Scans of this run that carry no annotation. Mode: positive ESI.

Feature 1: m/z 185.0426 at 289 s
Very strong | 122.9683, 152.9788
Strong | 84.9565, 84.9920, 102.9427, 120.9534, 135.0185
Medium | 74.9302, 116.9217, 137.0358

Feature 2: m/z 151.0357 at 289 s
Very strong | 103.0158
Strong | 86.9589, 88.9982, 133.0238
Medium | 101.0062, 118.9739, 119.0076, 122.9326, 132.8972, 151.0374

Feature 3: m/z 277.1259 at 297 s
Very strong | 259.1143
Strong | 84.9600, 245.1006, 277.1264
Medium | 145.0181, 199.8569, 200.8762, 206.8999, 226.9064, 231.0486

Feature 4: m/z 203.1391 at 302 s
Very strong | 152.9806
Strong | 99.0291, 122.9679, 134.9408, 166.9935, 203.1381
Medium | 74.9291, 136.9857, 138.9639, 151.9110

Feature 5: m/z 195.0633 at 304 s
Very strong | 84.9605
Medium | 56.9419, 116.9731, 133.0023, 136.0469, 142.9466, 147.0181, 148.9560, 162.9491, 174.9755

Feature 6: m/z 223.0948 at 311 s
Very strong | 125.0206, 151.0069, 175.9330, 176.9021, 178.8860, 187.9406, 223.0926
Strong | 172.9347, 190.9409, 204.9545

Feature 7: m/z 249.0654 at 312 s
Very strong | 249.0659
Medium | 189.0473, 202.9294, 203.0594, 212.9064, 216.9380, 230.8505, 230.9752, 231.9768
Weak | 217.9432

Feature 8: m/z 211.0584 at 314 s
Very strong | 129.0244, 152.9180, 156.9020, 174.8757
Strong | 84.9588, 146.9610, 174.8921, 178.8811, 211.0569
Medium | 114.9856

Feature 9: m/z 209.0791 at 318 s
Very strong | 149.0005, 154.9700, 172.9288, 172.9568, 190.9443
Strong | 56.9629, 144.9869, 163.1161, 177.0178, 209.0768

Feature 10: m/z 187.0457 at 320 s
Very strong | 68.9822, 136.9313
Medium | 56.9650, 74.0618, 86.9912, 112.0432, 116.9295, 118.9210, 138.9792, 150.9531

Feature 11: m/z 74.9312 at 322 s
Very strong | 74.9308
Weak | 57.0324

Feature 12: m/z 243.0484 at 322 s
Very strong | 84.9595, 139.0071
Strong | 164.9820, 188.8253, 192.9365, 192.9623, 206.9258, 206.9704, 211.0438, 224.9165

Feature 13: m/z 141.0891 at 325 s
Very strong | 76.9273, 79.0142
Strong | 78.9616, 94.9591, 99.9331, 122.9137
Medium | 109.0241, 122.9755, 134.9399, 136.9308

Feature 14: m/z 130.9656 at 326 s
Very strong | 84.9595
Strong | 130.9651
Medium | 86.9722, 113.0574
Weak | 82.9761, 98.9355

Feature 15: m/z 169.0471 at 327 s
Very strong | 136.9312
Strong | 88.9987, 118.9212, 119.0110, 121.0141
Medium | 82.9591, 89.0220, 103.0138, 125.0273, 133.0217

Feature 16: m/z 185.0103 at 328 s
Very strong | 123.0126
Strong | 122.9690, 136.9835, 166.9990
Medium | 86.9451, 108.0438, 120.9547, 152.9792, 153.0424, 173.0615

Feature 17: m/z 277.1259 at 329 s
Very strong | 259.1164
Strong | 277.1254
Medium | 84.9593, 162.9395, 210.8731, 226.9182, 233.0680, 233.8915, 236.8615, 245.0966

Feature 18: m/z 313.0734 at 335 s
Very strong | 277.0964
Strong | 233.0693
Medium | 145.0175, 189.0428
Weak | 93.0690, 243.0299, 248.9752, 266.8608

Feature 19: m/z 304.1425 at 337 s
Very strong | 304.1423
Medium | 215.0257, 259.0132
Weak | 169.0141, 270.9507, 272.8707, 272.9248, 285.9515, 286.9247, 287.1249

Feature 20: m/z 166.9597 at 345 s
Very strong | 84.9602, 120.9536
Strong | 88.9533
Medium | 61.9901, 74.9298, 102.9310, 104.9470, 106.9736, 134.9175, 148.9604

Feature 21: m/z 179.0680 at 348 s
Very strong | 84.9597, 86.9534, 88.9683, 131.0094
Strong | 100.9727, 102.9938, 103.0129, 114.9507, 114.9873, 160.9382

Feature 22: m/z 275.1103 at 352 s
Very strong | 243.0833
Strong | 145.0159, 189.0418, 210.9740, 275.1081
Medium | 80.9493, 91.0524, 132.1024, 206.9010, 243.9143

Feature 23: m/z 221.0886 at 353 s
Very strong | 84.9603
Medium | 90.9760, 122.9515, 128.9846, 143.0372, 144.9165, 174.8789, 188.8804, 188.9146, 194.8530

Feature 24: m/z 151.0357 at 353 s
Very strong | 103.0145
Strong | 133.0255
Medium | 62.9901, 73.0459, 74.9901, 84.9590, 88.9999, 90.9000, 102.9371, 120.9544

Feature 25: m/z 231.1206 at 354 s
Very strong | 231.1201
Medium | 72.0821, 84.9576, 125.0619, 141.0235, 171.1217, 174.9524, 180.9731, 198.9441, 214.8472

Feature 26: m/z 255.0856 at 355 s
Very strong | 74.9303, 84.9595, 129.0633, 157.0149, 204.8893, 209.0777, 218.9386, 222.9259, 255.0823
Strong | 147.9275

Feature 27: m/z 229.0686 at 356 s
Very strong | 116.0734, 229.0703
Strong | 161.8926, 164.8979, 178.8822, 182.8955, 184.8846, 196.8557, 210.9053, 210.9378

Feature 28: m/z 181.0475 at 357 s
Very strong | 84.9603
Medium | 93.0132, 116.9320, 120.9871, 134.9392, 162.9357
Weak | 55.0543, 116.9831, 121.0042, 122.9680

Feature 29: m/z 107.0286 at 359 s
Very strong | 75.0022
Strong | 59.0066, 74.9306
Medium | 56.9665, 77.0159, 84.9593, 89.0160
Weak | 75.0483, 76.9966

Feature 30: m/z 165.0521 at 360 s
Very strong | 132.9578
Strong | 165.0507
Medium | 86.9545, 101.0096, 103.0120, 132.8969, 133.0339, 146.9582, 147.0065, 147.0375

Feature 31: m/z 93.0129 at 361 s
Very strong | 93.0128
Medium | 60.9492, 63.0021, 74.9320, 75.0015, 88.9579
Weak | 84.9597

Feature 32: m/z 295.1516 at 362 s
Very strong | 162.0409
Medium | 88.0220, 237.9414, 244.9105, 245.9687
Weak | 83.0452, 145.0146, 205.9257, 244.9691, 248.9506

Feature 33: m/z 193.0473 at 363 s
Very strong | 84.9594
Strong | 100.9894, 148.9268
Medium | 82.9598, 85.0243, 89.0769, 110.0640, 113.0890, 128.9850, 174.9697

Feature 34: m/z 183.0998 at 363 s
Very strong | 183.0997
Medium | 136.9306, 150.9906, 151.0354, 164.9728, 164.9940, 165.0502
Weak | 84.9615, 165.0131, 166.0870

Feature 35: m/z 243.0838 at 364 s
Very strong | 243.0835
Medium | 84.9626, 162.0548, 172.9339, 178.8813, 178.9324, 180.9883, 183.0510, 192.9348, 197.8834

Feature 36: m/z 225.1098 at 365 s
Very strong | 84.9601, 174.9614, 192.9422, 225.1109
Strong | 74.9310, 148.9657, 162.8935, 162.9623, 178.9254, 192.9775

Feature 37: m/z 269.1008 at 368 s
Very strong | 181.0791, 218.9373, 269.0975
Strong | 98.9732, 160.9012, 204.8954, 209.9093, 211.0931, 219.9087, 224.1397

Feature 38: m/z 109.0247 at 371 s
Very strong | 109.0247
Strong | 76.9293
Medium | 79.0129, 90.9786, 100.9678
Weak | 76.9510, 100.9915, 102.9478, 107.0095

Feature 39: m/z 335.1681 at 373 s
Very strong | 303.1419, 335.1680
Medium | 132.0666, 145.0130, 180.8864, 284.8969, 302.8367
Weak | 61.0385, 152.0399, 236.9671

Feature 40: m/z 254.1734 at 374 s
Very strong | 141.0883
Strong | 136.0722, 189.9704
Medium | 84.9589, 96.9945, 189.9081, 194.8591, 204.8862, 204.9338, 226.8384

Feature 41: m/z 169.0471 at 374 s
Very strong | 118.9206, 136.9321
Strong | 119.0101, 133.0266
Medium | 56.9652, 75.0005, 81.9651, 90.9479, 111.9296, 138.9781

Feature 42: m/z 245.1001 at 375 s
Very strong | 245.1002
Strong | 84.9578
Medium | 61.0387, 73.0640, 168.9258, 177.0191, 181.0542, 194.9355, 208.9342, 226.9111

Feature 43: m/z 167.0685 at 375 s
Very strong | 84.9593, 120.9542
Strong | 55.9807, 58.9604, 74.9313, 86.9377, 88.9542, 102.9421, 106.9729, 121.1028

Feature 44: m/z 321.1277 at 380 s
Very strong | 277.0958, 321.1269
Strong | 233.0701
Medium | 183.9208, 189.0447, 215.0574, 221.8894, 259.0811, 284.8744, 303.1455

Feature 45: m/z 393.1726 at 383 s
Very strong | 331.1536, 393.1736
Strong | 375.1612
Medium | 305.1541, 309.1796, 319.8521, 332.1569, 335.1050, 347.1183, 349.1703

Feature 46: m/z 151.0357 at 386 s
Very strong | 103.0138
Strong | 86.9551, 88.9990
Medium | 60.9849, 68.9693, 73.0023, 75.0013, 118.9633, 119.0094, 133.0235

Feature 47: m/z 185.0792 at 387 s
Very strong | 185.0776
Strong | 152.9787, 166.9969, 167.0468
Medium | 80.9455, 88.9523, 97.0640, 136.9875, 152.9179, 166.9618

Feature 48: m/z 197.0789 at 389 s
Very strong | 123.0398, 132.9064, 134.9604, 146.9562, 148.9667, 149.0134, 149.0448, 150.9622
Strong | 100.9915, 178.9555

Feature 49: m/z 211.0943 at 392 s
Very strong | 211.0953
Medium | 84.9596, 158.9931, 160.9260, 178.8781, 180.9373, 192.9371, 197.8947
Weak | 104.9729, 193.0825

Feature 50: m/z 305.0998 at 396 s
Very strong | 198.9066, 273.1296
Strong | 171.0699, 226.8805, 230.1212, 233.0733, 237.8934, 254.9308, 259.0542, 287.1071

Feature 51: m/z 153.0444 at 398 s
Very strong | 88.9530
Strong | 84.9604, 90.9942, 105.0097
Medium | 82.9796, 93.0322, 102.9462, 108.0324, 121.0031, 122.9684

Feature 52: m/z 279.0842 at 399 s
Very strong | 279.0858
Strong | 175.9507, 214.9186
Medium | 98.9764, 123.0799, 189.0407, 198.8808, 210.8559, 222.8839, 228.9603

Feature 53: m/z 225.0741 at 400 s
Very strong | 225.0736
Medium | 146.9773, 192.9438, 206.9084
Weak | 193.0431, 196.9390, 197.9453, 206.9520, 207.0239, 211.0551

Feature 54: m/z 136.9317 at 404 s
Very strong | 136.9312
Strong | 119.0090
Medium | 84.9614, 88.9546, 104.9346, 118.9911
Weak | 80.9476, 101.0089, 118.9538, 119.0485

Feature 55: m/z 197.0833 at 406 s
Very strong | 84.9597, 136.9303, 146.9340, 146.9611, 148.9519, 150.9156, 151.0757, 155.9386, 178.9273, 179.0630

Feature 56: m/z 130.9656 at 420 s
Very strong | 84.9596
Strong | 130.9662
Medium | 70.9426, 111.9462, 114.9703
Weak | 98.9832

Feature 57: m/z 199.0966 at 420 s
Very strong | 120.9530, 199.0946
Strong | 84.9617, 149.0034, 166.9573, 180.9095
Medium | 134.9483, 137.0967, 148.9480, 174.8740

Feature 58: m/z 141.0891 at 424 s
Very strong | 76.9274, 79.0129
Strong | 76.9988, 107.0081
Medium | 78.9674, 78.9839, 109.0234, 122.9132, 122.9490, 141.0904

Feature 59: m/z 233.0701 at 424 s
Very strong | 70.9802, 187.0634
Strong | 129.0218
Medium | 96.9960, 108.9988, 125.0283, 127.0061, 136.9296, 200.9441, 201.0598

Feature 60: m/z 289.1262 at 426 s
Very strong | 289.1254
Medium | 155.0652, 239.0542, 252.9079, 256.8908, 256.9536, 257.0101, 270.8764, 270.9554, 272.9069

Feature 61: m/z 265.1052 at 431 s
Very strong | 265.1046
Medium | 61.0102, 74.9311, 157.0361, 169.0189, 175.0734, 177.0898, 201.8894, 210.8487, 214.9168

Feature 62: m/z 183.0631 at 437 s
Very strong | 95.0848, 118.9731, 136.9301
Strong | 67.0539, 84.9592, 95.0080, 110.9738, 123.0787, 138.9754, 150.9093

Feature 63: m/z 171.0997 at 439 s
Very strong | 122.9679, 138.9631, 152.9784, 171.0978
Strong | 76.9282, 111.0809, 120.9543, 121.0054
Medium | 111.1020
Weak | 111.1385

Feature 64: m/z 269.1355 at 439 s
Very strong | 161.0258, 181.0821, 190.9444, 218.9377, 251.9167
Strong | 170.9385, 188.9440, 204.8821, 214.9440, 236.9444

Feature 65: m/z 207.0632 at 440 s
Very strong | 81.9503, 142.9245, 143.8939, 188.8963
Strong | 84.9581, 114.9173, 116.9310, 140.9357, 162.9250, 174.8702

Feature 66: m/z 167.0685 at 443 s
Very strong | 84.9592, 88.9529, 120.9534
Strong | 104.9500, 135.0187, 136.9828
Medium | 68.9803, 121.9515, 149.0036, 149.0234

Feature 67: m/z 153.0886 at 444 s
Very strong | 88.9526
Strong | 104.9570
Medium | 60.9844, 83.0072, 84.9584, 90.9944, 93.0122, 102.9431, 105.0098, 120.9586

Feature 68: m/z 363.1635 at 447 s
Very strong | 331.1362, 363.1670
Medium | 81.0321, 282.8828, 290.8622, 319.1724, 319.1910, 331.8303, 345.1833, 353.3029

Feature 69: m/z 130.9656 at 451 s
Very strong | 84.9599
Strong | 130.9637
Medium | 86.9734
Weak | 59.0278, 85.0461, 102.9397, 102.9977

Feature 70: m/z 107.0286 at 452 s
Very strong | 107.0282
Strong | 74.9304
Medium | 75.0035, 77.0177, 87.9442, 92.9563
Weak | 74.9623, 88.9530, 97.9556, 105.0155

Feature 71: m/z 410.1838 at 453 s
Very strong | 410.1872
Medium | 233.0721, 272.8758, 278.1030, 284.8289, 326.8833, 350.8700, 366.1492, 392.1656, 393.1489

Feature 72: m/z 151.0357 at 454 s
Very strong | 103.0146
Strong | 86.9608, 119.0086
Medium | 73.0026, 84.9588, 88.9977, 91.9593, 99.9554, 104.9957, 133.0262

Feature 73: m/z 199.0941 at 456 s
Very strong | 84.9604, 120.9543, 166.9590, 199.0930
Strong | 111.0447, 122.9719, 138.9651, 150.9631
Medium | 70.9800, 168.9955

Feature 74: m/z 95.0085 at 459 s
Very strong | 95.0090
Medium | 92.9951
Weak | 62.9783, 76.9938

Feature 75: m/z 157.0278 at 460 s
Very strong | 92.9015
Strong | 74.9314, 84.9597, 92.9498, 124.9278
Medium | 56.9654, 68.9810, 96.9374, 117.9221, 124.9953

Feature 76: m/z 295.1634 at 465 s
Very strong | 262.9833, 263.0047, 269.8336, 276.9077
Strong | 140.0663, 164.9311, 166.0861, 230.8859, 248.9895, 251.1147

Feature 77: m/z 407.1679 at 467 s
Very strong | 321.1222, 375.1628
Strong | 233.0676, 259.0837, 277.0945
Medium | 82.9784, 190.0462, 236.8912, 342.8391, 387.1222

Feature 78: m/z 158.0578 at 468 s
Very strong | 57.0679, 58.0738, 93.9001
Strong | 82.9337, 84.9569, 97.0127, 110.9708
Medium | 82.9786, 106.1081, 112.0820

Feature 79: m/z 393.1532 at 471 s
Very strong | 393.1556
Medium | 116.9765, 184.0332, 194.0457, 247.0831, 248.9130, 298.8122, 327.8613, 331.8841, 365.1515

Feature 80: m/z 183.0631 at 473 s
Very strong | 133.0251, 147.0405, 152.9532
Strong | 108.9622, 118.9177, 132.0082, 136.9302, 146.9560, 151.0623
Medium | 137.0966

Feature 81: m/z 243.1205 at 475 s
Very strong | 243.1193
Medium | 84.9589, 137.0961, 164.9389, 178.9328, 194.9467, 196.9376
Weak | 151.0243, 178.8831, 224.9097

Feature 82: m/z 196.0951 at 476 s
Very strong | 196.0948
Weak | 83.0177, 85.9423, 159.0132, 163.9930, 164.9679, 168.8952, 169.0141, 178.9325

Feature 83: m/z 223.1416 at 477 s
Very strong | 223.1412
Strong | 188.0140, 190.1191, 204.8473, 204.8909
Medium | 98.9814, 178.9055, 178.9560, 190.9966, 198.0687

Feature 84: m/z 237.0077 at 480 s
Very strong | 84.9604, 204.9798
Strong | 102.9455, 158.9734, 160.9910, 162.9390, 174.9531, 186.9705, 190.9421, 218.9373

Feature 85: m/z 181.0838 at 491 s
Very strong | 84.9596
Medium | 88.9522, 116.9279, 116.9765, 121.0087, 133.0070, 145.0017, 148.1135, 181.0827
Weak | 68.9807

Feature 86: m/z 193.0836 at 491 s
Very strong | 84.9591
Strong | 93.0124, 131.0095
Medium | 55.0540, 56.9637, 100.9711, 102.9441, 132.9874, 160.9798, 193.0876

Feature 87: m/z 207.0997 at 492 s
Very strong | 119.0537, 156.9546, 160.9405, 207.0993
Strong | 52.9376, 84.9586, 125.0593, 132.8849, 141.9358, 143.9695

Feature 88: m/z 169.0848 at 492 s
Very strong | 151.0352, 169.0846
Strong | 136.9318
Medium | 85.0626, 127.0355, 136.9549, 138.0192, 140.9627, 143.9688, 152.9497

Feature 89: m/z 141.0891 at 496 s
Very strong | 76.9283, 79.0126
Strong | 76.9973, 95.0081, 109.0231, 116.9305, 122.9501
Medium | 94.9422, 96.9983, 110.9889

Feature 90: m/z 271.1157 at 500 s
Very strong | 197.0783, 206.8884
Strong | 97.1013, 159.0280, 174.9557, 182.9839, 206.9792, 207.0655, 220.9377, 239.0571

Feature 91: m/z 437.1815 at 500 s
Very strong | 437.1799
Medium | 228.9491, 243.0027, 390.7977, 391.1931, 398.1382, 409.1769
Weak | 231.0542, 366.8425, 390.8456

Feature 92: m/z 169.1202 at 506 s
Very strong | 136.9319
Strong | 57.0315, 90.9494, 113.9640, 132.9785
Medium | 78.9483, 90.9786, 106.9429, 119.0125, 138.9810

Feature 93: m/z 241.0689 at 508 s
Very strong | 152.8848, 159.0662, 159.9418
Strong | 57.0700, 84.9604, 129.0385, 172.9309, 190.9050, 190.9440, 219.1164

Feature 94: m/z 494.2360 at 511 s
Very strong | 210.1107, 494.2347
Strong | 307.1153
Medium | 236.1236, 462.9078, 473.5398, 489.0912
Weak | 236.1420, 323.1524, 461.8576

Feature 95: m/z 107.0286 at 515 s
Very strong | 74.9310, 75.0010
Strong | 89.0196
Medium | 59.0071, 59.0322, 75.0253, 77.0191, 78.9984, 84.9570, 107.0311

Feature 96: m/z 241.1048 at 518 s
Very strong | 69.0330, 148.9600, 162.9711, 222.9239, 241.1045
Strong | 125.0415, 128.0601, 162.9369, 172.9346, 181.0490

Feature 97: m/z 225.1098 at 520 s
Very strong | 225.1084
Strong | 111.0287, 118.9480, 181.0036, 195.0333
Medium | 119.0855, 160.9360, 178.9476, 190.9935, 192.9393

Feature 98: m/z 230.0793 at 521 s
Very strong | 72.0814, 85.0631, 127.0525, 230.0827
Strong | 84.9574, 161.9703, 173.0455, 212.1761
Medium | 179.9764, 212.0591

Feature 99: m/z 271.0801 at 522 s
Very strong | 271.0760
Strong | 84.9596, 89.0627, 105.0670, 161.0648, 189.0428, 206.8945, 224.8725, 234.0732, 252.9390

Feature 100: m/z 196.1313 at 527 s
Very strong | 146.9576
Strong | 84.9589, 98.9722, 132.9508, 133.0223, 148.0301
Medium | 81.9625, 134.9201, 164.9593, 164.9721

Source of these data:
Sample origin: Mus musculus
MS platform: 6545 Q-TOF LC/MS
Study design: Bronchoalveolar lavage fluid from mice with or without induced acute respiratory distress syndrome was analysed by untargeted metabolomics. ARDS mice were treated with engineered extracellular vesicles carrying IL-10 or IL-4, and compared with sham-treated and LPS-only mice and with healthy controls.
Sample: material: bronchoalveolar lavage fluid; extract: chloroform-methanol-water (1:3:1); treatment: untreated control; health: healthy; latitude and longitude as deposited: 40.00 N, 83.02 W
Study: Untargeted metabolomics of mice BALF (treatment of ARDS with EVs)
